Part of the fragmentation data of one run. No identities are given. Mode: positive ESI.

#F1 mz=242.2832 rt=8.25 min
139.1075	67
242.2816	999

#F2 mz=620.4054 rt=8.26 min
89.0622	620
95.0867	653
113.1378	475
115.1116	435
124.0421	556
175.1344	829
177.1113	491
247.0499	435
261.1219	491
290.2175	443
293.2115	451
334.3212	540
355.1528	491
380.2832	556
476.9910	717
612.8165	523
617.4439	854
618.4434	999

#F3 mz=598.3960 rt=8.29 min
177.1103	580
227.1377	338
229.1573	317
233.1666	370
241.1938	317
282.1909	387
291.2150	360
312.2957	510
342.2075	349
399.2748	322
399.3148	311
440.2103	365
442.3592	365
532.3483	295
579.3959	328
579.4518	338
587.9162	537
598.3986	999

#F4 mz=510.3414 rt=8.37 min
142.9397	999
181.1544	156
193.0846	145
208.1749	145
212.0037	153
221.1392	153
254.2540	274
266.2502	337
268.2680	181
270.2405	285
281.2766	279
284.2574	183
294.2804	159
298.2697	153
490.4486	150
494.4488	186
508.4044	301
508.4761	966

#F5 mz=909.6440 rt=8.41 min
164.9237	9
178.1166	7
191.1079	7
219.1272	7
235.1308	7
240.0676	8
280.1459	10
372.2984	6
431.3489	7
517.3782	6
604.3043	7
618.3786	7
905.7016	28
906.6859	14
907.5820	8
907.6410	7
907.7082	10
909.6512	999

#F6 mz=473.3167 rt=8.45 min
249.0690	691
250.0735	70
305.1307	706
306.1375	115
361.1935	999
362.1979	242
417.2568	383
418.2581	117
419.2698	43
473.3222	728

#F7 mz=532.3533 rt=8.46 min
115.0762	105
115.1120	466
116.1145	62
117.0907	999
173.1531	572
175.1334	712
176.1393	66
231.1980	77
233.1743	327
249.0640	155
291.2156	168
305.1264	176
349.2557	128
361.1914	287
362.1956	62
417.2549	187
473.3163	332
474.3235	87

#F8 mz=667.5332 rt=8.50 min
117.0895	49
133.0863	205
177.1155	174
221.1391	163
222.1415	60
233.1743	60
253.2946	41
265.1692	108
283.1744	55
341.3457	179
385.3701	132
415.2567	100
415.3626	46
429.3796	47
445.3342	39
623.5247	40
665.5523	178
667.5410	999

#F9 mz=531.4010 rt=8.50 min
99.0803	62
101.0943	73
115.0760	171
115.1113	742
117.0909	999
118.0935	148
173.1525	724
174.1559	83
175.1324	811
176.1337	79
231.1929	68
233.1733	576
234.1795	68
291.2152	228
292.2184	54
349.2548	130
407.3035	67
523.3810	45

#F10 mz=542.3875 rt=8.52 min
81.0322	184
101.0997	123
115.1129	555
117.0908	501
157.1242	93
173.1526	999
175.1345	324
214.1573	184
231.1939	473
233.1795	339
234.1796	97
273.1750	112
369.2643	93
371.2413	182
429.2824	93
445.3110	93
487.3218	98
503.3668	112

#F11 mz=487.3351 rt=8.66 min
105.0751	169
124.0844	137
169.0867	78
187.0495	78
245.0827	89
263.0813	231
264.0825	167
297.2982	126
319.1478	248
321.1155	101
375.2048	674
376.2078	390
377.2129	92
399.2178	114
431.2894	261
433.2656	96
471.2778	89
487.3339	999

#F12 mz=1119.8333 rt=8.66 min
115.1123	278
116.1150	44
117.0908	97
173.1526	999
174.1581	81
175.1310	89
191.1637	58
231.1948	541
232.1990	86
233.1748	111
249.2038	147
289.2342	157
291.2186	93
307.2479	80
347.2782	112
365.2879	52
405.3163	67
1119.8231	220

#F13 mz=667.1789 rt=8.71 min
97.0659	124
117.0902	294
171.1353	136
176.1359	98
177.1347	116
231.1558	101
239.0876	122
262.1889	112
267.2358	127
355.0686	151
359.0283	148
360.0188	148
361.0271	139
429.0959	246
430.0747	240
445.1133	107
551.3231	125
665.5282	999

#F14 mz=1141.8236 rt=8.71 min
115.1060	34
173.1531	18
271.0157	25
388.2651	15
441.2680	22
445.2870	33
448.2630	26
542.3848	30
587.4075	12
847.6469	13
1027.6696	8
1096.7064	11
1126.4778	13
1138.2920	18
1139.7657	9
1139.8219	17
1140.0232	15
1141.8107	999

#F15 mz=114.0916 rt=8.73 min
114.0358	171
114.0529	136
114.0915	999
114.3445	42

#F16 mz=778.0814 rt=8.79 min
117.0930	167
175.1346	82
235.9775	85
275.9295	91
317.9325	112
371.2397	77
429.9480	173
445.2771	84
542.0042	80
561.9686	168
581.9651	102
693.9846	999
694.9965	144
736.0272	236
736.0861	164
775.5417	156
776.5673	94
778.0810	374

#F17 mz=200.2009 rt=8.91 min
200.1365	160
200.1987	999
200.4609	41

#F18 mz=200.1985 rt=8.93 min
88.0772	734
115.0728	650
153.1650	999

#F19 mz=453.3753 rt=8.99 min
137.1304	340
141.0900	166
161.1297	297
175.1439	136
179.1806	193
191.1823	133
193.1931	207
203.1887	169
217.1179	155
257.2364	229
263.1667	122
273.1831	128
335.2580	171
357.2057	169
394.3466	188
411.4146	122
423.3427	193
453.3750	999

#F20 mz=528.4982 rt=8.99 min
175.1341	344
233.1773	218
236.2352	944
237.2361	488
254.2331	279
254.2541	342
259.1865	241
264.2607	755
265.2681	215
282.2757	227
286.2639	224
317.2853	261
508.4611	422
509.4799	471
510.4761	451
511.4870	388
525.3966	221
528.4910	999

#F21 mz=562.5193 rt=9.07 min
97.0660	117
124.0899	110
173.1515	233
219.2156	112
233.1741	176
261.1764	116
262.2541	147
266.2588	117
280.2627	459
289.1732	126
298.2727	191
299.2733	176
324.2930	221
335.2962	162
378.3239	122
545.5196	138
559.3936	181
562.5262	999

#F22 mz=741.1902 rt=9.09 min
133.0855	76
207.0344	134
239.1118	83
281.0493	102
299.0643	999
300.0707	290
301.0589	144
344.9703	93
355.0702	121
356.0755	85
359.0376	270
360.0338	122
415.0410	191
429.0960	179
430.0769	104
430.1076	101
503.1066	381
504.1223	208

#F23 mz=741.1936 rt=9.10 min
175.1341	94
225.0392	236
239.0928	231
281.0527	321
295.0999	200
299.0588	999
300.0623	353
341.0165	148
355.0657	280
356.0666	105
359.0298	395
360.0218	170
415.0311	149
429.0854	488
431.0831	97
503.1021	444
504.1028	245
505.1007	127

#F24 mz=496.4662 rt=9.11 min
96.0883	139
161.1307	137
172.1340	119
214.1703	117
238.2495	117
250.2483	999
251.2564	119
252.2353	129
255.2395	156
268.2654	123
270.2415	171
278.2841	185
450.4500	121
457.3380	108
460.4382	123
460.4786	129
478.4596	889
479.4593	173

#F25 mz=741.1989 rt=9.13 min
101.0984	145
117.0873	200
157.1183	209
175.1350	336
233.1685	224
239.0965	134
265.0218	150
281.0502	281
299.0610	999
326.9716	241
355.0766	344
359.0330	147
417.0278	202
429.1020	242
430.0839	134
503.1100	474
504.1086	374
738.5425	179

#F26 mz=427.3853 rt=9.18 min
110.1050	225
123.0871	170
127.1492	139
147.1155	114
158.1544	161
165.0865	153
200.1198	142
203.1323	106
221.1503	122
221.2287	117
236.2352	33
299.0807	189
425.2274	156
425.3727	83
427.3904	999

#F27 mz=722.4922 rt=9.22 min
233.1793	52
251.0457	72
252.0565	48
327.0753	219
383.1418	327
384.1444	56
439.2012	395
440.2020	144
495.2651	834
496.2674	174
551.3245	466
552.3311	188
607.3847	291
608.3921	153
609.3944	59
663.4521	999
664.4513	370
665.4589	86

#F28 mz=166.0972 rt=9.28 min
165.0794	323
166.0988	999
166.1248	52

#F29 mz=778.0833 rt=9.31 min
99.0730	48
115.1089	50
175.1337	74
317.9265	71
407.2904	62
449.9549	147
489.3267	53
521.9583	70
541.9615	90
551.3352	98
663.4526	65
664.4567	67
693.9863	999
694.4922	57
695.0009	111
736.0386	331
737.0363	62
778.0878	327

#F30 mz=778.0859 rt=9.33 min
114.0942	97
163.0766	65
225.9291	115
231.1956	67
245.9387	91
266.9353	70
269.2418	74
316.9376	74
383.1369	72
429.9478	102
449.9505	113
541.9674	63
561.9722	254
693.9856	999
694.9991	97
736.0341	216
737.0247	90
778.0923	613

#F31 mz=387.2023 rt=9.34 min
95.0825	264
97.0670	220
165.1312	102
196.1534	99
281.2139	171
299.0568	133
299.1567	304
341.1949	109
367.3570	174
385.2188	320
385.2564	164
387.1998	999

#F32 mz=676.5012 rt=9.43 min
99.0788	61
101.0944	81
115.0752	94
115.1119	654
116.1161	48
117.0907	851
118.0933	60
173.1525	999
174.1566	98
175.1323	675
231.1949	140
232.1986	44
233.1735	480
234.1763	48
291.2154	195
349.2568	109
407.2982	56
465.3403	49

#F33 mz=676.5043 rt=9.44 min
99.0811	55
101.0957	93
115.0752	88
115.1115	734
117.0907	855
118.0941	74
159.1376	56
173.1524	999
174.1557	129
175.1322	652
176.1355	75
231.1952	191
233.1740	511
234.1770	83
291.2158	213
349.2580	124
407.2999	86
465.3413	62

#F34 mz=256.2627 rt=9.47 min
181.1198	98
256.2645	999

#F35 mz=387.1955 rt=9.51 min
225.0416	46
281.2444	116
323.9562	113
340.2822	119
340.3321	177
352.2273	125
363.7943	107
385.1830	157
385.2361	87
385.2781	110
387.1920	999

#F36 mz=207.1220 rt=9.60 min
124.0855	90
125.0888	49
165.1155	215
166.0990	168
191.1428	131
207.1205	999

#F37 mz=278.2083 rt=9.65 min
151.0608	999
166.0900	937
175.1223	778
218.1109	433

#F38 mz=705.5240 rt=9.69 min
101.0970	87
115.0749	180
115.1108	566
117.0906	805
118.0941	94
159.1362	46
173.1524	999
174.1561	170
175.1316	607
176.1336	54
231.1936	221
232.1998	56
233.1727	428
234.1798	75
291.2135	246
292.2193	80
349.2554	218
407.3036	73

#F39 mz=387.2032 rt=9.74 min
223.0691	65
226.0710	61
254.9906	123
291.1995	128
309.2136	121
312.2181	149
327.0705	142
341.1821	154
352.3102	44
385.2870	75
387.2007	999

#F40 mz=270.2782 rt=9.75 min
97.0974	757
167.0666	970
168.0768	614
183.1140	899
196.0983	757
230.1374	999
251.1957	771

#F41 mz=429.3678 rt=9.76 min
121.1027	386
163.1095	205
165.0984	164
177.0943	155
205.1206	174
221.2323	221
234.1563	54
290.2185	98
336.2685	193
393.2419	149
407.3006	209
411.3676	130
427.1829	164
427.3147	329
429.3711	999

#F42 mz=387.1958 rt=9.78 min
163.1086	602
252.9970	591
260.2088	483
271.1594	580
287.1412	301
339.3403	752
341.1776	473
351.2171	526
385.1854	688
385.2576	999

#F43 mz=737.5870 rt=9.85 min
99.0802	106
101.0910	131
115.1131	363
117.0908	535
159.1312	70
173.1540	999
175.1314	800
204.1539	68
231.1479	67
231.1931	85
233.1706	251
262.1908	69
291.2107	166
349.2596	197
350.2659	90
465.3386	73
735.4443	136
737.5881	970

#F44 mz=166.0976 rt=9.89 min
83.0560	36
124.0849	134
166.0974	999

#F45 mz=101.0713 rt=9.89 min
100.0755	170
100.9459	162
101.0705	999

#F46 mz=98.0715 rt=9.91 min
97.0762	225
98.0710	999
98.3309	27

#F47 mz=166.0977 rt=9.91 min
124.0865	185
125.0760	69
139.9776	42
166.0984	999

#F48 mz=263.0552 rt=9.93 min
121.9681	336
144.9819	304
146.0980	80
146.9765	84
162.9919	216
165.0834	139
171.1101	88
178.9979	91
179.0337	93
181.0014	999
185.0049	111
204.0175	800
206.0222	129
221.0449	104
223.0336	84
235.8667	89
245.1478	138
251.0444	122

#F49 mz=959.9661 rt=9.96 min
223.1073	19
251.1973	19
275.7913	26
296.8763	28
327.7811	21
398.9497	38
433.9333	26
460.8496	25
478.0008	29
480.1174	22
483.1382	30
511.7368	36
592.7817	26
825.9694	22
856.5300	20
957.9541	21
957.9970	66
959.9737	999

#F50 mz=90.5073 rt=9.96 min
84.9468	879
87.0011	710
87.9743	759
88.0057	999

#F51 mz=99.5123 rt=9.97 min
86.9979	78
88.0042	289
89.0021	999
90.9533	401
97.0070	691

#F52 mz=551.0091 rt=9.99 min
95.0107	246
115.9609	999
117.9599	250
133.9678	380
151.9803	160
166.9390	165
227.9321	205
229.9213	184
246.9144	168
250.9127	190
321.9265	377
433.9437	247
454.9422	170
526.9997	247
527.9930	479
529.0054	165
537.0104	247
545.9501	286

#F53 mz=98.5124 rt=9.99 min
87.0043	999
88.0027	139
88.9320	55
90.9465	660
96.0079	295
97.0085	229

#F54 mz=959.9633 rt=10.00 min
161.0922	20
201.1307	19
202.8728	21
229.1463	21
267.9179	17
308.8594	31
360.9485	22
368.8304	18
387.0145	20
457.1209	17
472.0777	18
565.0555	20
582.9410	23
788.5231	18
834.6329	17
850.6868	21
957.9908	40
959.9636	999

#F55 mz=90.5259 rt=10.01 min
81.9380	434
87.0072	706
89.0012	999

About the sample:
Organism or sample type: Homo sapiens
Instrument: maXis
Study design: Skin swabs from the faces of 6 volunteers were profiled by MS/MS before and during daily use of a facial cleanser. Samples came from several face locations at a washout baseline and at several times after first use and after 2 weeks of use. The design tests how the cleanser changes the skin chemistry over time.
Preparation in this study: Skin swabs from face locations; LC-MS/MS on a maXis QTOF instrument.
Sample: material: facial skin swab; time: day 14, 4 hours after use; treatment: Colgate facial cleanser
Title: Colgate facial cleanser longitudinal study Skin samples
